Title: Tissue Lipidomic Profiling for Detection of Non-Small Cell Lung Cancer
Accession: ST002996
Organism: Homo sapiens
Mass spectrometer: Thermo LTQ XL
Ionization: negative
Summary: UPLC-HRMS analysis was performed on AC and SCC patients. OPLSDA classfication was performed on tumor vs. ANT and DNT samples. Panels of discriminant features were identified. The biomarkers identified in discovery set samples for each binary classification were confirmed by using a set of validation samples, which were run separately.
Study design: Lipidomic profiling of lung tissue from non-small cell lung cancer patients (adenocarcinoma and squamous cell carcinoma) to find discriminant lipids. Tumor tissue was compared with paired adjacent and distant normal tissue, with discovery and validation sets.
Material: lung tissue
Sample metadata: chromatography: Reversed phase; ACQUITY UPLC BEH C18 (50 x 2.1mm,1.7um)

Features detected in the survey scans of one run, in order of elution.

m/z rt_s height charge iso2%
110.984 38 2.1e5 - -
327.218 38 1.6e5 - -
313.166 38 1.6e5 - -
353.234 38 1.5e5 - -
523.074 38 1.3e5 - -
309.207 39 5.1e5 - -
532.268 39 4.9e5 1 -
249.149 39 3.7e5 - -
333.135 39 3.0e5 - -
349.202 39 2.4e5 - -
263.165 39 2.0e5 - -
195.138 39 1.7e5 - -
191.107 39 1.6e5 - -
726.104 39 1.2e5 - -
311.223 41 5.8e5 - -
222.113 41 4.5e5 - -
516.274 41 3.6e5 1 -
211.133 41 3.6e5 - -
297.153 41 2.7e5 - -
353.151 41 1.6e5 - -
337.239 41 1.1e5 - -
612.958 43 2.8e5 - -
333.207 43 2.3e5 - -
644.012 43 1.1e5 - -
323.223 43 1.0e5 - -
157.040 43 9.1e4 - -
169.015 43 6.2e4 - -
233.154 44 4.1e5 - -
498.263 44 3.7e5 - -
259.022 44 2.6e5 - -
544.268 44 2.2e5 1 -
555.273 44 2.2e5 1 -
354.204 44 1.5e5 - -
140.011 44 1.4e5 - -
187.062 44 1.3e5 - -
227.201 44 1.2e5 - -
149.035 44 1.1e5 - -
256.192 44 8.4e4 - -
698.912 44 8.3e4 - -
239.165 44 8.1e4 - -
177.030 44 6.7e4 - -
105.018 44 6.6e4 - -
295.228 46 6.5e5 1 -
293.212 46 6.0e5 1 -
520.268 46 2.0e5 - -
168.042 46 2.0e5 - -
481.257 46 1.4e5 - -
261.150 46 1.0e5 - -
155.064 46 9.9e4 - -
112.988 46 9.1e4 - -
285.207 46 8.5e4 - -
361.239 46 7.8e4 - -
187.025 46 6.6e4 - -
212.046 46 6.1e4 - -
595.290 47 5.6e5 1 -
228.064 47 1.9e5 - -
317.212 47 1.7e5 - -
184.051 47 1.3e5 - -
906.537 47 8.7e4 - -
509.336 47 6.6e4 - -
505.258 47 6.6e4 - -
531.273 48 5.5e5 - -
271.228 48 3.1e5 - -
343.228 48 2.1e5 - -
512.300 48 1.7e5 - -
156.056 48 1.7e5 - -
425.081 48 1.6e5 - -
485.279 48 1.5e5 - -
221.154 48 1.4e5 - -
313.239 48 1.3e5 - -
241.181 48 1.2e5 - -
826.488 48 1.2e5 - -
253.217 48 1.1e5 - -
161.009 48 1.0e5 - -
363.255 48 9.7e4 - -
553.327 48 7.2e4 - -
198.066 48 6.0e4 - -
397.227 49 4.6e5 1 -
250.145 49 3.4e5 - -
297.244 49 2.9e5 - -
279.233 49 2.1e5 - -
468.334 49 1.3e5 - -
267.197 49 1.3e5 - -
612.332 49 1.2e5 - -
321.244 49 1.2e5 - -
888.525 49 1.2e5 - -
197.962 49 1.1e5 - -
199.062 49 1.1e5 - -
255.197 49 1.1e5 - -
174.066 49 1.0e5 - -
506.333 49 9.6e4 - -
123.019 49 9.4e4 - -
562.315 49 9.1e4 - -
154.040 49 8.8e4 - -
378.287 49 8.1e4 - -
301.217 49 7.8e4 - -
117.019 49 7.7e4 - -
538.315 50 3.2e5 - -
580.952 50 2.4e5 - -
626.957 50 2.3e5 - -
441.253 50 2.1e5 - -
636.254 50 1.8e5 - -
460.329 50 1.6e5 - -
197.046 50 1.5e5 - -
833.482 50 1.3e5 - -
817.400 50 1.3e5 - -
457.237 50 1.3e5 - -
824.471 50 1.2e5 - -
168.056 50 1.0e5 - -
115.919 50 9.4e4 - -
171.019 50 9.2e4 - -
474.263 50 7.7e4 - -
175.062 50 7.2e4 - -
207.051 50 7.2e4 - -
1001.565 51 3.0e5 1 -
584.240 51 2.8e5 - -
552.274 51 2.7e5 1 -
621.301 51 2.0e5 - -
616.327 51 2.0e5 1 -
486.344 51 1.8e5 - -
450.263 51 1.7e5 - -
421.297 51 1.6e5 - -
533.289 51 1.4e5 - -
632.320 51 1.4e5 - -
186.030 51 1.2e5 - -
134.864 51 1.2e5 - -
886.510 51 1.1e5 - -
150.030 51 1.1e5 - -
552.295 51 1.0e5 - -
125.070 51 8.6e4 - -
185.035 51 8.0e4 - -
108.019 51 8.0e4 - -
718.358 51 7.9e4 - -
266.088 51 7.5e4 - -
160.014 51 7.4e4 - -
557.289 53 3.0e5 1 -
303.233 53 2.8e5 - -
822.443 53 1.4e5 - -
403.140 53 1.4e5 - -
401.143 53 1.3e5 - -
908.550 53 1.3e5 - -
120.055 53 1.2e5 - -
248.058 53 1.1e5 - -
347.259 53 1.1e5 - -
751.369 53 1.0e5 - -
784.429 53 1.0e5 - -
345.244 53 1.0e5 - -
164.046 53 9.6e4 - -
236.057 53 8.1e4 - -
680.345 53 7.3e4 - -
123.007 53 6.6e4 - -
455.102 55 4.8e5 - -
269.212 55 4.3e5 1 -
682.358 55 2.9e5 - -
842.396 55 2.8e5 1 -
554.289 55 2.3e5 1 -
778.944 55 1.5e5 - -
706.359 55 1.4e5 - -
662.333 55 1.1e5 - -
112.981 55 1.0e5 - -
182.046 55 1.0e5 - -
870.515 55 9.7e4 - -
647.321 55 9.0e4 - -
650.334 55 8.1e4 - -
496.268 57 3.3e5 - -
504.274 57 2.4e5 - -
711.337 57 2.1e5 - -
559.305 57 2.0e5 - -
593.310 57 1.7e5 - -
477.247 57 1.6e5 - -
678.422 57 1.4e5 - -
623.320 57 1.2e5 - -
176.046 57 1.1e5 - -
864.456 57 1.0e5 - -
810.442 57 8.9e4 - -
216.013 57 8.7e4 - -
162.981 57 8.4e4 - -
444.333 58 4.6e5 - -
695.341 58 4.2e5 1 -
362.237 58 3.9e5 - -
158.978 58 2.9e5 - -
766.416 58 2.3e5 - -
347.172 58 2.3e5 - -
669.326 58 2.0e5 - -
388.253 58 2.0e5 - -
702.363 58 1.9e5 - -
748.405 58 1.8e5 - -
620.321 58 1.7e5 - -
792.431 58 1.7e5 - -
325.239 58 1.6e5 - -
136.050 58 1.6e5 - -
118.040 58 1.5e5 - -
676.348 58 1.5e5 - -
708.374 58 1.4e5 - -
188.092 58 1.4e5 - -
594.307 58 1.3e5 - -
922.459 58 1.2e5 - -
904.448 58 1.2e5 - -
754.416 58 1.2e5 - -
243.196 58 1.0e5 - -
289.056 58 1.0e5 - -
914.470 58 9.7e4 - -
804.431 58 9.6e4 - -
658.337 58 8.7e4 - -
197.066 58 8.4e4 - -
116.034 58 8.1e4 - -
760.405 59 2.8e5 - -
720.374 59 2.7e5 - -
660.352 59 2.5e5 1 -
712.406 59 2.2e5 - -
750.421 59 2.0e5 - -
806.447 59 2.0e5 - -
752.401 59 1.8e5 - -
732.374 59 1.7e5 - -
737.352 59 1.7e5 - -
606.306 59 1.6e5 - -
646.338 59 1.4e5 - -
663.372 59 1.3e5 - -
144.102 59 1.3e5 - -
932.479 59 1.2e5 - -
688.348 59 1.0e5 - -
924.475 59 1.0e5 - -
790.416 59 9.3e4 - -
649.335 59 9.0e4 - -
802.413 59 9.0e4 - -
235.062 59 7.3e4 - -
762.421 60 4.4e5 1 -
381.232 60 4.2e5 - -
281.249 60 4.1e5 1 -
710.389 60 2.9e5 1 -
776.436 60 2.7e5 1 -
634.337 60 2.6e5 - -
698.392 60 1.6e5 - -
780.432 60 1.6e5 - -
705.383 60 1.6e5 - -
758.388 60 1.4e5 - -
159.066 60 1.3e5 - -
564.296 60 1.2e5 - -
351.255 60 1.1e5 - -
147.055 60 1.1e5 - -
301.239 60 8.3e4 - -
694.394 61 4.6e5 1 28
718.394 61 4.3e5 - -
716.378 61 3.9e5 1 -
736.405 61 2.9e5 1 -
890.469 61 2.6e5 - -
734.390 61 2.6e5 - -
788.436 61 2.1e5 - -
425.258 61 2.0e5 - -
672.354 61 1.4e5 - -
283.110 61 1.4e5 - -
409.236 61 1.2e5 - -
738.385 61 1.1e5 - -
675.372 61 1.1e5 - -
456.106 61 1.0e5 - -
469.284 61 9.9e4 - -
120.019 61 9.9e4 - -
874.546 61 9.5e4 - -
662.368 63 5.8e5 - -
874.473 63 5.4e5 1 -
720.410 63 3.7e5 - -
480.311 63 3.3e5 1 -
692.379 63 3.0e5 1 -
566.311 63 2.9e5 1 -
906.463 63 2.6e5 1 -
470.349 63 2.5e5 - -
888.452 63 2.3e5 1 -
604.327 63 2.1e5 - -
607.326 63 2.1e5 - -
742.393 63 2.0e5 - -
548.300 63 1.9e5 - -
668.380 63 1.8e5 - -
106.040 63 1.7e5 - -
898.473 63 1.4e5 1 -
584.358 63 1.3e5 - -
747.430 63 1.1e5 - -
624.352 64 6.2e5 1 -
650.368 64 5.6e5 - -
704.379 64 4.4e5 - -
630.342 64 2.9e5 1 -
391.226 64 2.8e5 - -
872.458 64 2.3e5 - -
574.316 64 2.3e5 - -
590.312 64 1.9e5 - -
610.337 64 1.8e5 - -
578.310 64 1.8e5 - -
908.479 64 1.6e5 - -
585.305 64 1.6e5 - -
841.473 64 1.4e5 - -
750.385 64 1.4e5 - -
752.437 64 1.4e5 - -
733.414 64 1.2e5 - -
652.349 64 1.1e5 - -
637.356 64 1.1e5 - -
854.446 64 1.0e5 - -
736.370 64 9.6e4 - -
687.371 64 9.4e4 - -
644.358 65 3.9e5 1 -
648.353 65 3.9e5 1 -
674.368 65 3.3e5 - -
730.394 65 2.6e5 - -
690.364 65 2.3e5 - -
132.055 65 1.7e5 - -
825.405 65 1.6e5 - -
891.474 65 1.5e5 - -
776.400 65 1.5e5 - -
568.326 65 1.4e5 - -
865.474 65 1.4e5 - -
299.259 65 1.4e5 - -
916.484 65 1.4e5 - -
870.438 65 1.3e5 - -
872.531 65 1.2e5 - -
787.390 65 1.2e5 - -
764.400 65 1.2e5 - -
843.416 65 1.1e5 - -
423.252 65 9.3e4 - -
632.358 66 5.8e5 - -
646.373 66 4.4e5 - -
556.304 66 4.2e5 1 -
700.384 66 2.8e5 1 -
745.414 66 1.9e5 - -
642.341 66 1.8e5 - -
714.399 66 1.8e5 - -
656.381 66 1.6e5 - -
417.241 66 1.6e5 - -
719.398 66 1.5e5 - -
668.356 66 1.4e5 - -
802.451 66 1.1e5 - -
676.384 68 4.3e5 - -
771.395 68 2.9e5 1 -
734.425 68 2.9e5 - -
536.299 68 2.5e5 - -
721.414 68 1.7e5 - -
821.410 68 1.5e5 - -
637.393 68 1.4e5 - -
694.358 68 1.3e5 - -
480.273 68 1.3e5 - -
754.453 68 1.2e5 - -
658.373 70 5.3e5 - -
769.378 70 2.4e5 - -
707.398 70 2.4e5 - -
696.373 70 1.9e5 - -
746.389 70 1.8e5 - -
682.395 70 1.7e5 - -
835.425 70 1.6e5 1 -
784.478 70 9.1e4 - -
497.291 70 9.1e4 - -
766.452 70 8.2e4 - -
506.289 71 5.9e5 - -
753.383 71 5.0e5 1 -
713.352 71 4.9e5 1 -
614.347 71 4.0e5 - -
678.363 71 3.2e5 1 -
685.392 71 2.0e5 - -
778.416 71 1.7e5 - -
873.470 71 1.5e5 - -
619.382 71 1.5e5 - -
790.415 71 1.4e5 - -
679.403 71 1.3e5 - -
665.423 71 1.1e5 - -
612.331 71 1.1e5 - -
792.468 71 1.0e5 - -
580.326 72 3.0e5 - -
666.362 72 2.9e5 - -
323.079 72 2.8e5 - -
792.943 72 1.9e5 - -
774.458 72 1.8e5 - -
953.489 72 1.6e5 - -
940.539 72 1.4e5 - -
232.988 72 1.3e5 - -
710.401 72 1.3e5 - -
749.445 72 1.2e5 - -
763.461 72 1.1e5 - -
706.394 73 5.8e5 - -
938.528 73 3.2e5 1 -
504.310 73 3.1e5 1 -
698.430 73 3.0e5 1 -
722.390 73 2.7e5 - -
892.484 73 2.5e5 - -
532.304 73 1.7e5 - -
437.364 73 1.6e5 - -
701.352 73 1.6e5 - -
558.320 73 1.6e5 - -
690.434 73 1.4e5 - -
661.392 73 1.4e5 - -
954.522 73 1.3e5 - -
786.455 73 1.1e5 - -
946.495 73 1.1e5 - -
625.336 73 1.1e5 - -
901.498 73 1.0e5 - -
628.363 75 4.8e5 1 -
680.415 75 4.4e5 1 -
920.516 75 2.7e5 1 -
554.346 75 2.3e5 - -
409.273 75 2.1e5 - -
638.331 75 2.0e5 - -
961.494 75 1.8e5 1 -
724.440 75 1.6e5 - -
774.420 75 1.4e5 - -
115.002 75 9.6e4 - -
